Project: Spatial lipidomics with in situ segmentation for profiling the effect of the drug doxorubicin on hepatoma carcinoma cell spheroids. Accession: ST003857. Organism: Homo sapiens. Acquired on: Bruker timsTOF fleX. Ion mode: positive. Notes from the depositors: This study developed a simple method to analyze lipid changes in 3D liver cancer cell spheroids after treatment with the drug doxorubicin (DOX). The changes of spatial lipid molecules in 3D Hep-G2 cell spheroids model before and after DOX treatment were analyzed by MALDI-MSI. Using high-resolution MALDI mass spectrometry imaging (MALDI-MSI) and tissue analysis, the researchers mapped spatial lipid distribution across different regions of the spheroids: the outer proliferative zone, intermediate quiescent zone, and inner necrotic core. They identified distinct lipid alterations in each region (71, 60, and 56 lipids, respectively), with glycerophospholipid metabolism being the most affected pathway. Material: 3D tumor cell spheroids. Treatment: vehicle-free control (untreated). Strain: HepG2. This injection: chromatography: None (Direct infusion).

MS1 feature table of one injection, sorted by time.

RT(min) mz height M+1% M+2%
11.85 395.111 1.9e4 13 3
11.85 283.065 4.7e3 - -
11.86 273.036 1.4e4 20 -
11.86 754.526 5.5e3 - -
11.86 786.591 4.8e3 - -
11.86 732.545 1.2e4 39 -
11.86 706.529 1.1e4 45 -
11.87 788.605 5.1e3 - -
11.87 734.559 8.6e3 41 9
11.87 761.579 7.5e3 45 13
11.87 758.559 5.2e3 - -
11.89 457.014 5.4e3 - -
11.89 782.557 9.2e3 48 25
11.90 395.111 7.2e3 - -
11.90 382.820 1.7e4 - -
11.90 381.813 9.9e3 - -
11.90 360.701 5.6e3 - -
11.90 734.559 6.5e3 - -
11.91 273.036 9.5e3 - -
11.92 706.529 8.3e3 46 12
11.92 754.526 5.5e3 44 -
11.92 728.511 4.9e3 41 -
11.92 760.575 1.4e4 45 -
11.92 732.544 1.1e4 46 -
11.92 786.590 5.7e3 54 -
11.92 758.560 5.1e3 44 -
11.93 273.036 1.0e4 18 -
11.93 496.715 2.2e4 - -
11.93 382.821 1.6e4 - -
11.93 381.813 9.0e3 - -
11.93 360.701 8.8e3 - -
11.93 246.806 7.3e3 - -
11.93 495.707 6.5e3 - -
11.93 364.810 5.0e3 - -
11.94 457.013 9.2e3 - -
11.95 395.111 2.1e4 14 -
11.95 239.103 5.4e3 12 -
11.95 261.084 5.2e3 - -
11.97 273.035 2.2e4 16 -
11.97 361.967 1.7e4 36 -
11.97 344.965 7.1e3 19 -
11.97 184.070 1.4e4 - -
11.97 361.967 1.0e4 34 10
11.97 333.014 1.0e4 19 -
11.97 344.965 4.8e3 21 -
11.98 357.973 5.1e3 23 22
11.98 250.916 5.1e3 - -
11.98 283.057 5.4e3 32 -
11.98 457.014 5.1e3 - -
11.99 457.013 5.5e3 - -
11.99 395.111 1.9e4 16 5
11.99 283.065 4.9e3 - -
12.00 273.036 1.0e4 - -
12.01 754.526 5.4e3 47 -
12.01 728.511 5.3e3 38 -
12.01 756.541 4.6e3 41 -
12.01 273.036 9.8e3 - -
12.01 734.559 7.5e3 - -
12.02 184.070 2.7e4 - -
12.03 782.557 8.7e3 - -
12.07 706.529 9.7e3 40 11
12.07 758.559 5.9e3 46 -
12.07 760.575 1.6e4 44 -
12.07 732.545 1.4e4 41 -
12.07 786.591 6.9e3 52 -
12.10 395.111 1.4e4 13 4
12.11 361.967 1.7e4 38 8
12.11 344.965 7.6e3 20 -
12.11 433.233 6.1e3 33 10
12.12 361.967 1.4e4 - -
12.12 362.973 5.9e3 - -
12.12 333.014 6.2e3 17 -
12.12 357.973 4.6e3 34 -
12.12 496.715 9.2e3 - -
12.12 382.820 9.0e3 8 -
12.12 381.813 6.3e3 - -
12.12 283.057 5.9e3 32 -
12.13 395.111 2.2e4 15 3
12.14 457.013 5.2e3 - -
12.14 760.575 1.1e4 41 -
12.14 732.545 8.5e3 46 -
12.15 273.036 9.5e3 19 -
12.15 457.014 5.7e3 - -
12.16 760.575 1.3e4 50 -
12.16 706.529 9.6e3 44 -
12.16 395.111 8.9e3 16 -
12.16 734.559 8.1e3 - -
12.16 782.557 7.8e3 49 -
12.16 728.510 5.5e3 33 26
12.17 732.545 1.3e4 42 -
12.17 758.559 6.2e3 46 -
12.18 495.708 1.2e4 - -
12.18 364.811 8.0e3 10 -
12.18 246.806 7.4e3 - -
12.18 610.611 5.0e3 - -
12.18 457.014 4.8e3 - -
12.18 366.104 8.8e3 - -
12.19 360.701 8.7e3 - -
12.19 457.014 5.7e3 - -
12.19 273.036 8.9e3 18 -
12.19 457.013 9.6e3 - -
12.19 395.111 7.8e3 - -
12.21 761.579 6.1e3 - -
12.21 754.527 5.4e3 - -
12.22 273.036 1.4e4 15 -
12.23 760.575 1.3e4 - -
12.23 732.545 1.2e4 45 -
12.23 786.591 7.5e3 41 -
12.23 758.560 6.1e3 53 -
12.24 457.014 7.8e3 14 4
12.24 395.111 1.2e4 - -
12.26 361.967 1.5e4 - -
12.26 433.233 7.5e3 35 -
12.26 250.916 6.4e3 - -
12.26 273.036 2.6e4 17 -
12.26 344.965 5.9e3 19 -
12.26 362.973 5.5e3 19 15
12.26 760.575 4.9e3 - -
12.26 250.915 4.8e3 - -
12.27 283.057 2.1e4 27 -
12.27 357.973 8.3e3 26 -
12.27 333.014 7.5e3 - -
12.27 375.983 5.3e3 28 6
12.27 382.821 1.5e4 10 -
12.27 496.716 1.5e4 - -
12.27 381.813 8.0e3 - -
12.27 495.708 5.0e3 - -
12.27 457.013 5.2e3 17 -
12.27 395.111 2.1e4 14 5
12.27 283.065 4.8e3 - -
12.28 457.014 1.0e4 - -
12.30 496.716 1.3e4 - -
12.30 382.821 1.2e4 - -
12.30 381.813 6.9e3 - -
12.30 457.014 4.9e3 - -
12.30 760.576 2.0e4 41 18
12.30 732.545 1.4e4 43 -
12.30 706.529 1.2e4 40 11
12.30 734.559 9.1e3 46 10
12.31 782.557 9.3e3 46 29
12.31 754.526 5.8e3 52 -
12.31 728.511 5.5e3 - -
12.32 283.066 4.7e3 14 -
12.32 261.084 4.6e3 15 -
12.33 495.708 1.5e4 - -
12.33 364.811 7.6e3 - -
12.33 610.610 7.3e3 - -
12.33 457.014 5.0e3 - -
12.33 273.036 1.3e4 - -
12.34 496.716 2.6e4 - -
12.34 382.821 2.3e4 11 -
12.34 360.701 1.3e4 - -
12.34 381.813 1.3e4 - -
12.34 246.806 1.1e4 - -
12.34 457.014 6.2e3 - -
12.34 245.799 5.2e3 - -
12.34 494.716 5.0e3 - -
12.36 808.573 4.6e3 49 -
12.36 758.560 5.3e3 46 -
12.36 273.036 1.2e4 15 -
12.36 786.591 7.0e3 52 -
12.38 283.057 4.7e3 29 -
12.38 382.821 2.3e4 - -
12.38 381.813 1.4e4 - -
12.38 495.708 1.1e4 - -
12.38 364.810 5.1e3 - -
12.38 246.806 5.0e3 - -
12.39 395.111 1.8e4 15 5
12.39 261.084 5.3e3 11 -
12.40 495.709 1.0e4 - -
12.40 364.811 6.1e3 9 -
12.40 360.701 5.4e3 - -
12.40 250.916 5.3e3 - -
12.40 246.806 4.9e3 - -
12.40 361.967 1.6e4 35 5
12.40 344.965 6.2e3 16 -
12.41 273.036 2.5e4 16 -
12.41 433.233 6.9e3 36 11
12.41 333.014 7.2e3 13 -
12.41 283.057 1.1e4 31 -
12.41 301.067 6.3e3 19 -
12.42 395.111 1.9e4 13 4
12.43 273.036 1.1e4 16 -
12.43 786.591 6.9e3 46 -
12.44 395.111 1.4e4 15 -
12.44 283.066 4.8e3 - -
12.44 382.821 2.7e4 - -
12.44 381.813 1.6e4 - -
12.44 457.014 1.4e4 - -
12.44 495.708 9.5e3 - -
12.44 246.806 6.1e3 - -
12.44 364.811 6.0e3 - -
12.44 273.036 8.7e3 15 -
12.45 760.575 1.3e4 48 18
12.45 732.545 1.1e4 44 -
12.45 706.529 1.0e4 40 9
12.45 734.559 6.4e3 40 -
12.45 758.560 5.1e3 43 -
12.45 782.557 8.8e3 45 -
12.45 728.511 5.0e3 46 -
12.46 273.036 1.0e4 - -
12.47 496.716 2.0e4 10 -
12.47 382.821 1.6e4 - -
12.47 381.813 1.1e4 - -
12.47 246.806 5.3e3 - -
12.47 364.811 4.9e3 - -
12.48 754.526 5.3e3 - -
12.48 395.111 9.8e3 14 -
12.48 283.066 6.7e3 10 4
12.49 273.035 1.1e4 18 -
12.49 496.715 1.8e4 - -
12.49 382.821 9.9e3 10 -
12.49 495.708 6.1e3 - -
12.49 381.813 5.2e3 - -
12.51 760.575 1.5e4 44 -
12.51 732.545 1.2e4 42 -
12.51 786.591 7.2e3 57 -
12.51 758.560 5.4e3 48 -
12.51 273.036 1.4e4 17 3
12.51 361.967 4.7e3 - -
12.52 457.014 5.5e3 16 -
12.53 433.233 6.0e3 - -
12.53 333.014 5.9e3 - -
12.53 247.085 5.5e3 15 -
12.53 357.973 6.8e3 28 19
12.53 395.111 1.6e4 16 3
12.53 261.084 4.6e3 13 -
12.54 344.965 6.0e3 16 -
12.55 361.967 1.2e4 33 7
12.55 433.233 6.1e3 32 -
12.55 333.014 7.0e3 21 -
12.55 184.070 2.1e4 7 1
12.56 283.057 1.1e4 27 -
12.56 301.067 6.2e3 16 -
12.56 395.111 2.3e4 13 3
12.56 261.084 4.7e3 - -
12.57 786.591 5.9e3 49 -
12.58 382.820 6.1e3 8 -
12.58 273.035 9.2e3 17 -
12.60 728.511 5.3e3 43 -
12.60 496.715 1.6e4 8 -
12.60 382.820 1.5e4 9 -
12.60 706.529 9.4e3 45 9
12.60 381.813 8.9e3 - -
12.60 495.708 5.7e3 - -
12.60 457.014 4.9e3 15 -
12.60 273.035 9.3e3 17 -
12.63 273.036 1.6e4 14 -
12.63 734.558 7.5e3 47 -
12.63 283.065 5.3e3 9 -
12.64 754.526 6.4e3 41 -
12.64 733.548 5.2e3 - -
12.64 782.557 1.0e4 43 26
12.64 457.013 6.3e3 14 -
12.64 760.575 1.4e4 45 -
12.64 273.035 1.4e4 17 -
12.64 732.544 1.1e4 - -
12.64 758.559 5.5e3 46 -
12.65 786.591 8.1e3 - -
12.66 273.035 1.1e4 18 -
12.66 457.014 1.1e4 - -
12.67 395.111 1.4e4 16 4
12.67 261.084 5.0e3 9 -
12.67 357.973 6.7e3 26 16
12.67 273.036 2.7e4 17 3
12.67 361.967 1.1e4 - -
12.67 433.233 6.7e3 34 11
12.67 344.965 4.9e3 20 -
12.67 247.085 4.9e3 15 -
12.69 457.014 5.5e3 11 -
12.69 333.014 8.8e3 20 -
12.70 301.067 5.6e3 18 -
12.70 395.111 1.8e4 13 4
12.71 283.057 1.0e4 - -
12.71 457.014 4.7e3 - -
12.72 457.014 4.8e3 - -
12.72 273.036 1.1e4 19 -
12.72 311.240 4.8e3 25 -
12.74 366.104 1.1e4 - -
12.74 496.715 2.6e4 8 -
12.74 495.708 8.0e3 - -
12.74 246.806 4.8e3 - -
12.74 382.821 1.9e4 9 -
12.74 381.813 1.0e4 - -
12.75 706.529 7.5e3 46 11
12.75 273.036 8.6e3 - -
12.75 395.111 7.2e3 13 -
12.75 754.526 5.8e3 46 -
12.75 728.511 5.3e3 39 27
12.76 273.036 9.4e3 14 -
12.77 734.559 5.2e3 - -
12.78 782.557 8.4e3 44 -
12.79 273.036 1.1e4 17 -
12.79 786.591 7.0e3 43 -
12.80 760.575 1.4e4 43 -
12.80 732.544 1.1e4 45 -
12.80 758.559 5.4e3 44 -
12.80 457.014 8.6e3 - -
12.81 395.111 2.5e4 14 4
12.81 283.065 7.1e3 9 7
12.81 261.084 7.0e3 13 5
12.81 361.968 9.9e3 38 8
12.81 433.233 6.0e3 34 11
12.81 245.041 4.7e3 - -
12.81 357.973 4.7e3 24 20
12.83 273.035 1.9e4 15 -
12.83 382.820 2.5e4 - -
12.83 381.813 1.7e4 - -
12.84 333.014 5.6e3 - -
12.84 457.014 5.1e3 15 -
12.84 283.057 8.5e3 28 -
12.85 395.111 2.0e4 17 4
12.88 273.036 1.4e4 17 -
12.88 382.821 1.1e4 - -
12.89 706.529 8.9e3 43 -
12.89 734.559 5.6e3 50 12
12.89 728.511 5.1e3 41 27
12.89 782.557 9.6e3 44 25
12.89 754.526 6.2e3 44 -
12.89 273.036 1.1e4 - -
12.90 457.014 4.9e3 16 -
12.91 395.111 6.5e3 - -
12.91 457.014 5.3e3 - -
12.92 760.575 1.3e4 48 15
12.92 732.544 1.2e4 50 -
12.92 273.036 8.6e3 17 -
12.92 786.591 6.9e3 46 -
12.92 758.560 5.2e3 52 -
12.93 273.036 1.1e4 - -
12.94 273.036 9.3e3 21 6
12.94 457.014 6.3e3 - -
12.95 395.111 2.1e4 15 4
12.95 261.084 6.3e3 12 5
12.95 283.065 5.6e3 13 -
12.95 457.013 8.2e3 - -
12.95 732.544 5.8e3 42 -
12.95 760.575 5.4e3 - -
12.95 361.967 5.4e3 34 -
12.95 273.036 2.0e4 15 -
12.97 273.035 1.8e4 17 -
12.97 457.014 4.7e3 - -
12.98 283.057 1.1e4 - -
12.98 361.967 5.8e3 38 7
12.98 333.014 5.6e3 14 -
12.98 301.067 5.5e3 19 -
12.99 395.111 2.3e4 14 3
12.99 457.014 7.6e3 - -
13.00 786.591 5.9e3 - -
13.00 273.035 7.7e3 17 -
13.01 496.715 1.1e4 - -
13.01 381.813 6.6e3 - -
13.02 728.511 5.4e3 41 -
13.02 760.575 1.3e4 45 17
13.02 732.544 1.1e4 47 -
13.02 706.529 9.5e3 41 11
13.02 734.559 5.5e3 41 10
13.02 758.559 5.0e3 - -
13.02 273.036 1.6e4 17 -
13.04 754.526 6.1e3 46 -
13.04 782.558 9.1e3 49 -
13.05 382.821 1.9e4 8 -
13.05 496.716 1.7e4 - -
13.05 381.813 1.1e4 - -
13.05 495.708 5.9e3 - -
13.05 360.701 5.5e3 - -
13.06 457.014 7.8e3 - -
13.06 786.591 7.7e3 47 -
13.07 273.036 9.4e3 17 -
13.08 273.036 9.6e3 16 -
13.08 457.014 6.4e3 - -
13.09 395.111 2.1e4 13 3
13.09 283.065 5.0e3 - -
13.09 261.084 7.0e3 10 7
13.09 361.967 5.9e3 - -
13.09 732.545 5.2e3 - -
13.09 760.575 5.1e3 40 -
13.10 273.036 2.7e4 17 -
13.11 273.036 1.8e4 14 3
13.11 457.014 6.2e3 17 -
13.11 361.967 4.9e3 34 -
13.11 333.014 4.7e3 24 -
13.12 395.111 1.7e4 13 3
13.13 283.057 9.6e3 28 -
13.13 457.014 5.6e3 16 -
13.14 184.070 2.7e4 6 -
13.14 273.036 1.7e4 16 -
13.14 760.576 1.5e4 44 -
13.14 732.545 1.2e4 46 -
13.14 786.591 7.3e3 53 -
13.14 361.968 6.9e3 31 9
13.14 758.560 5.6e3 45 -
13.16 706.530 1.2e4 39 10
13.16 734.559 7.0e3 44 11
13.16 728.511 5.0e3 44 -
13.16 273.036 2.3e4 15 -
13.18 273.036 6.2e3 20 -
13.20 496.716 1.8e4 7 -
13.20 382.821 1.7e4 7 -
13.20 760.576 1.7e4 - -
13.20 732.545 1.3e4 47 -
